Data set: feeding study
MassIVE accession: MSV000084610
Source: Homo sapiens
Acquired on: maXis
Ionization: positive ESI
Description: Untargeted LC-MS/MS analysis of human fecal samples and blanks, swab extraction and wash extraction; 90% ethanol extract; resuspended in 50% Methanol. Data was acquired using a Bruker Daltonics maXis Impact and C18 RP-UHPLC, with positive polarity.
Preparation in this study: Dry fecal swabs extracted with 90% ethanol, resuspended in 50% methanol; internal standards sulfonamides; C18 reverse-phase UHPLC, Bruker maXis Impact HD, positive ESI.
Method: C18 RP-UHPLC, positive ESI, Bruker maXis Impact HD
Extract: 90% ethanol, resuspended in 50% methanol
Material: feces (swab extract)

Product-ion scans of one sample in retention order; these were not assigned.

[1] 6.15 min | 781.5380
(145.0966;3)  (149.1275;2)  (215.1727;3)  (245.1458;3)  (309.2491;61)  (310.2527;14)  (319.2340;4)  (327.2596;4)  (337.2440;22)  (338.2470;5)  (355.2532;87)  (356.2567;24)  (357.2605;3)  (373.2628;100)  (374.2660;27)  (375.2687;4)  (391.2728;41)  (392.2765;12)

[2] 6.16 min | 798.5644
(123.0764;3)  (137.0536;2)  (181.0792;3)  (209.0735;3)  (211.0875;3)  (309.2491;6)  (337.2433;4)  (355.2534;15)  (356.2567;5)  (373.2617;27)  (374.2645;7)  (391.2719;32)  (392.2761;11)  (401.2438;2)  (409.2045;3)  (411.2373;3)  (413.1622;2)  (413.2548;100)  (414.2545;7)  (431.2658;5)  (605.3783;2)

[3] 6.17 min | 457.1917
(97.0633;6)  (109.0600;5)  (113.0556;7)  (121.0590;8)  (123.0378;20)  (125.0912;8)  (137.0547;17)  (137.0937;5)  (145.0974;6)  (157.0132;7)  (165.0473;8)  (179.0599;5)  (181.0787;15)  (195.0951;8)  (197.0733;6)  (209.0751;8)  (251.1170;7)  (255.1105;5)  (413.2556;100)  (414.2594;39)  (415.2655;5)  (431.2630;5)

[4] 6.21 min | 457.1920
(111.0404;9)  (113.0560;9)  (121.0582;11)  (121.0997;10)  (123.0395;33)  (123.0763;18)  (137.0533;33)  (137.0932;11)  (139.0712;10)  (179.1001;9)  (181.0759;17)  (183.0565;12)  (193.0781;16)  (197.0722;19)  (209.0733;14)  (237.1005;12)  (239.0841;8)  (295.1407;8)  (311.1414;8)  (329.1431;12)  (413.2545;100)  (414.2561;33)

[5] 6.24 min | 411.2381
(91.0516;3)  (95.0824;2)  (97.0624;3)  (99.0425;2)  (104.0601;2)  (107.0827;9)  (111.0393;2)  (117.0676;3)  (119.0826;100)  (123.0770;5)  (133.0616;4)  (135.0766;14)  (146.1003;2)  (149.0931;2)  (159.1134;3)  (165.0440;2)  (209.0731;6)  (223.0887;3)  (355.2520;4)  (395.2846;4)  (411.2367;17)

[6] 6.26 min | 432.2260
(95.0843;12)  (97.0637;5)  (99.0411;6)  (101.0561;6)  (107.0831;23)  (119.0825;100)  (120.0836;7)  (123.0390;7)  (123.0770;5)  (125.0552;6)  (129.0520;5)  (135.0771;66)  (139.0024;5)  (139.0722;5)  (143.0822;6)  (151.1079;6)  (157.0113;5)  (169.0815;5)  (215.0983;5)  (235.0852;5)  (395.2860;14)  (413.2962;5)

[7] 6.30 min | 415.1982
(91.0526;8)  (99.0420;7)  (107.0838;6)  (111.0782;5)  (119.0827;100)  (120.0851;12)  (121.0586;4)  (121.0984;4)  (123.0378;11)  (123.0788;9)  (135.0779;15)  (139.0029;5)  (145.0943;5)  (163.0699;4)  (193.0786;4)  (195.0926;7)  (209.0721;12)  (237.1062;4)  (251.0838;6)  (255.1160;5)  (267.1103;4)  (413.2545;29)

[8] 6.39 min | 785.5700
(101.0582;4)  (123.0382;8)  (123.0758;6)  (137.0534;9)  (161.1274;5)  (179.1026;5)  (181.0755;6)  (193.0776;7)  (197.0741;10)  (209.0730;10)  (223.0871;7)  (237.1053;6)  (251.1223;5)  (267.1122;4)  (271.1078;5)  (283.1087;7)  (295.1448;5)  (357.2688;100)  (358.2732;33)  (359.2753;7)  (403.1862;6)  (783.3855;5)

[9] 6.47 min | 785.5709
(195.1332;2)  (215.1738;3)  (221.1484;2)  (243.2042;2)  (247.1638;2)  (321.2486;2)  (337.2446;3)  (339.2595;9)  (340.2631;2)  (355.2534;11)  (356.2569;4)  (357.2696;100)  (358.2733;26)  (359.2760;3)  (373.2638;6)  (374.2674;2)  (375.2805;3)

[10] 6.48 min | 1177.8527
(339.2592;5)  (355.2552;3)  (357.2698;100)  (358.2732;29)  (359.2784;4)  (373.2647;4)  (375.2794;17)  (376.2834;5)  (785.5702;11)  (786.5748;5)

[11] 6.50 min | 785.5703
(123.0384;3)  (181.0786;2)  (189.1611;2)  (195.0910;2)  (209.0714;3)  (215.1748;3)  (221.1497;3)  (243.2064;3)  (311.1360;2)  (321.2506;2)  (337.2435;4)  (338.2497;3)  (339.2591;8)  (340.2636;3)  (355.2531;17)  (356.2579;8)  (357.2694;100)  (358.2740;25)  (359.2773;5)  (373.2639;10)  (374.2696;2)  (375.2799;3)

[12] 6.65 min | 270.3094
(93.0659;1)  (102.1251;4)  (105.0677;1)  (107.0828;1)  (121.0649;1)  (123.0767;2)  (123.1121;1)  (133.0964;1)  (135.0775;1)  (137.0571;1)  (139.0715;1)  (145.0980;1)  (153.0519;1)  (163.1055;1)  (165.0883;1)  (184.2016;4)  (186.2169;32)  (187.2181;2)  (189.0470;1)  (211.0852;1)  (237.1173;1)  (270.3094;100)
